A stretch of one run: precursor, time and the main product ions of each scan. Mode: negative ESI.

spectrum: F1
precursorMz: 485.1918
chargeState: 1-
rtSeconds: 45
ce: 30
peaks:
- mz: 56.0317
  intensity: 0.03
- mz: 59.0138
  intensity: 0.22
- mz: 141.0169
  intensity: 1.00
- mz: 164.0717
  intensity: 0.47
- mz: 223.0202
  intensity: 0.07

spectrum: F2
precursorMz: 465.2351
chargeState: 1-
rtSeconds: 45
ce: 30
peaks:
- mz: 87.1212
  intensity: 0.17
- mz: 114.9338
  intensity: 0.17
- mz: 130.9504
  intensity: 0.16
- mz: 333.1930
  intensity: 0.28
- mz: 465.2362
  intensity: 1.00

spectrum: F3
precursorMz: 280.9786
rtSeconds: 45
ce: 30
peaks:
- mz: 74.9080
  intensity: 0.89
- mz: 99.1294
  intensity: 1.00
- mz: 153.8398
  intensity: 1.00

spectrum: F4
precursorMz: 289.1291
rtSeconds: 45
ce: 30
peaks:
- mz: 59.0137
  intensity: 1.00
- mz: 62.8241
  intensity: 0.15
- mz: 63.0975
  intensity: 0.13
- mz: 80.2325
  intensity: 0.17
- mz: 138.6440
  intensity: 0.14

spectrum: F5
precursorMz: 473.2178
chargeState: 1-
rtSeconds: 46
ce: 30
peaks:
- mz: 59.0139
  intensity: 1.00

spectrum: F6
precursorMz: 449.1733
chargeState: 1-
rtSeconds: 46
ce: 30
peaks:
- mz: 87.0087
  intensity: 0.87
- mz: 115.0406
  intensity: 0.71
- mz: 351.2050
  intensity: 1.00
- mz: 412.6946
  intensity: 0.81
- mz: 438.4514
  intensity: 0.76

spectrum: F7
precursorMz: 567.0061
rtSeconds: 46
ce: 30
peaks:
- mz: 73.3976
  intensity: 0.09
- mz: 87.4090
  intensity: 0.07
- mz: 88.3452
  intensity: 0.08
- mz: 141.0171
  intensity: 1.00
- mz: 213.9571
  intensity: 0.08
- mz: 490.6532
  intensity: 0.09

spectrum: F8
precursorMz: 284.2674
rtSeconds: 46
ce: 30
peaks:
- mz: 59.0138
  intensity: 0.67
- mz: 87.8838
  intensity: 0.11
- mz: 120.8732
  intensity: 0.09
- mz: 233.0888
  intensity: 0.09
- mz: 284.2671
  intensity: 1.00

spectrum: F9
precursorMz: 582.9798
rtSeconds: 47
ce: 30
peaks:
- mz: 67.9967
  intensity: 0.05
- mz: 99.0088
  intensity: 1.00
- mz: 141.0174
  intensity: 0.12
- mz: 223.9627
  intensity: 0.05
- mz: 236.9510
  intensity: 0.05
- mz: 281.8768
  intensity: 0.05
- mz: 469.0644
  intensity: 0.05

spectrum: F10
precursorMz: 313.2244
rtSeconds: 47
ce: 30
peaks:
- mz: 52.0413
  intensity: 0.17
- mz: 59.0139
  intensity: 1.00
- mz: 89.0250
  intensity: 0.21
- mz: 185.1362
  intensity: 0.18
- mz: 295.2163
  intensity: 0.23

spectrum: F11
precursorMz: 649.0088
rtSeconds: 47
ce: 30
peaks:
- mz: 112.1278
  intensity: 0.46
- mz: 141.0176
  intensity: 1.00
- mz: 213.0988
  intensity: 0.51
- mz: 373.2650
  intensity: 0.54

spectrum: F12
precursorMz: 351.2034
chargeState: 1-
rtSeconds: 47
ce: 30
peaks:
- mz: 59.0139
  intensity: 0.06
- mz: 85.9563
  intensity: 0.04
- mz: 89.0245
  intensity: 0.09
- mz: 144.9607
  intensity: 0.04
- mz: 207.8333
  intensity: 0.04
- mz: 278.7643
  intensity: 0.05
- mz: 351.2038
  intensity: 1.00

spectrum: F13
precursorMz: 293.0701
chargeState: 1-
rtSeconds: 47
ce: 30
peaks:
- mz: 59.0140
  intensity: 0.20
- mz: 71.9046
  intensity: 0.06
- mz: 101.0320
  intensity: 0.06
- mz: 102.9835
  intensity: 0.06
- mz: 193.1601
  intensity: 0.13
- mz: 221.1557
  intensity: 0.14
- mz: 236.1062
  intensity: 0.08
- mz: 249.1855
  intensity: 0.10
- mz: 277.7824
  intensity: 0.07
- mz: 293.0705
  intensity: 1.00

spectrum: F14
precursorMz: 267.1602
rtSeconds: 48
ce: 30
peaks:
- mz: 185.1194
  intensity: 1.00
- mz: 267.1605
  intensity: 0.95

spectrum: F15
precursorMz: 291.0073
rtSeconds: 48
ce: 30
peaks:
- mz: 59.0139
  intensity: 1.00
- mz: 68.7250
  intensity: 0.29
- mz: 127.0009
  intensity: 0.32

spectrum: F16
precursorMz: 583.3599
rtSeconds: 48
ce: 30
peaks:
- mz: 97.9637
  intensity: 0.06
- mz: 99.0087
  intensity: 1.00
- mz: 110.1496
  intensity: 0.06
- mz: 218.9227
  intensity: 0.06

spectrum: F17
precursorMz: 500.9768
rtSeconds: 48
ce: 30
peaks:
- mz: 53.7871
  intensity: 0.87
- mz: 59.0139
  intensity: 1.00
- mz: 95.1987
  intensity: 0.91
- mz: 119.1767
  intensity: 0.85
- mz: 238.3976
  intensity: 0.94
- mz: 304.5306
  intensity: 0.95
- mz: 464.8685
  intensity: 0.98

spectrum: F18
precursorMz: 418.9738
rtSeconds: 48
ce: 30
peaks:
- mz: 54.0259
  intensity: 0.29
- mz: 59.0140
  intensity: 1.00
- mz: 60.7081
  intensity: 0.33
- mz: 61.6157
  intensity: 0.34
- mz: 96.1622
  intensity: 0.29
- mz: 106.7845
  intensity: 0.31
- mz: 130.3002
  intensity: 0.33
- mz: 233.6580
  intensity: 0.33

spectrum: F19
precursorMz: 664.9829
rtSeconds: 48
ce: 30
peaks:
- mz: 79.0280
  intensity: 0.74
- mz: 99.0089
  intensity: 1.00
- mz: 274.9327
  intensity: 0.69

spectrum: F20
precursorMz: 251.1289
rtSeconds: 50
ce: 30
peaks:
- mz: 59.0903
  intensity: 0.33
- mz: 65.0182
  intensity: 0.35
- mz: 219.0522
  intensity: 1.00
- mz: 251.1265
  intensity: 0.53

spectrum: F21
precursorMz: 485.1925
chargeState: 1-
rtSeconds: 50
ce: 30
peaks:
- mz: 59.0139
  intensity: 0.30
- mz: 60.5153
  intensity: 0.08
- mz: 164.0716
  intensity: 1.00
- mz: 195.7074
  intensity: 0.07
- mz: 463.4902
  intensity: 0.08

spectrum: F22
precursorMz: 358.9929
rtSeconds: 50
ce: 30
peaks:
- mz: 59.0138
  intensity: 1.00
- mz: 87.0085
  intensity: 0.20
- mz: 299.0259
  intensity: 0.25
- mz: 342.9631
  intensity: 0.28
- mz: 358.9937
  intensity: 1.00

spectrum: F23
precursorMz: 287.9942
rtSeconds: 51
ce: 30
peaks:
- mz: 59.0138
  intensity: 1.00
- mz: 221.8438
  intensity: 0.08

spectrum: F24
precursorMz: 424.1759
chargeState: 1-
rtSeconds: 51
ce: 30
peaks:
- mz: 57.2168
  intensity: 0.05
- mz: 61.9883
  intensity: 1.00
- mz: 86.6744
  intensity: 0.05
- mz: 102.4440
  intensity: 0.05
- mz: 112.2174
  intensity: 0.05
- mz: 230.5176
  intensity: 0.05

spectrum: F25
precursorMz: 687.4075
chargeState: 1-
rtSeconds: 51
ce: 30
peaks:
- mz: 128.8283
  intensity: 0.56
- mz: 313.2240
  intensity: 1.00
- mz: 401.7963
  intensity: 0.53
- mz: 416.7320
  intensity: 0.65
- mz: 457.4552
  intensity: 0.58

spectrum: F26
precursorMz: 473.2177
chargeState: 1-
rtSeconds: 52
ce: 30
peaks:
- mz: 59.0139
  intensity: 1.00

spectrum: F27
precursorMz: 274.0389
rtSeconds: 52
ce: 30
peaks:
- mz: 146.8123
  intensity: 0.13
- mz: 187.0779
  intensity: 0.17
- mz: 274.0395
  intensity: 1.00

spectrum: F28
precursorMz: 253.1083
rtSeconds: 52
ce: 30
peaks:
- mz: 162.0703
  intensity: 0.07
- mz: 165.1299
  intensity: 0.09
- mz: 171.1031
  intensity: 0.25
- mz: 209.1540
  intensity: 1.00

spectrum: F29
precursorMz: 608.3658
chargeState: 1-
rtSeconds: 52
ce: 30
peaks:
- mz: 78.1995
  intensity: 0.07
- mz: 109.6520
  intensity: 0.06
- mz: 142.7535
  intensity: 0.07
- mz: 146.1936
  intensity: 0.07
- mz: 247.4452
  intensity: 0.06
- mz: 580.1072
  intensity: 0.08
- mz: 608.3661
  intensity: 1.00

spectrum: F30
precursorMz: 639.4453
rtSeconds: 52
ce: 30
peaks:
- mz: 327.6580
  intensity: 0.11
- mz: 545.6310
  intensity: 0.11
- mz: 608.3981
  intensity: 0.13
- mz: 639.4450
  intensity: 1.00

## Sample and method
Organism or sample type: Caenorhabditis elegans
Mass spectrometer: Thermo Orbitrap ID-X Tribrid
Preparation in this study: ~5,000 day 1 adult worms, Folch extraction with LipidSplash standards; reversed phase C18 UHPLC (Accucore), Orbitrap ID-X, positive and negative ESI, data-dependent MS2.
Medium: NGM plates with OP50, 51 mM NaCl
Genotype: wild type
Time: day 1 adult
Material: whole worms (day 1 adults)
Method: negative mode lipidomics, C18
Study: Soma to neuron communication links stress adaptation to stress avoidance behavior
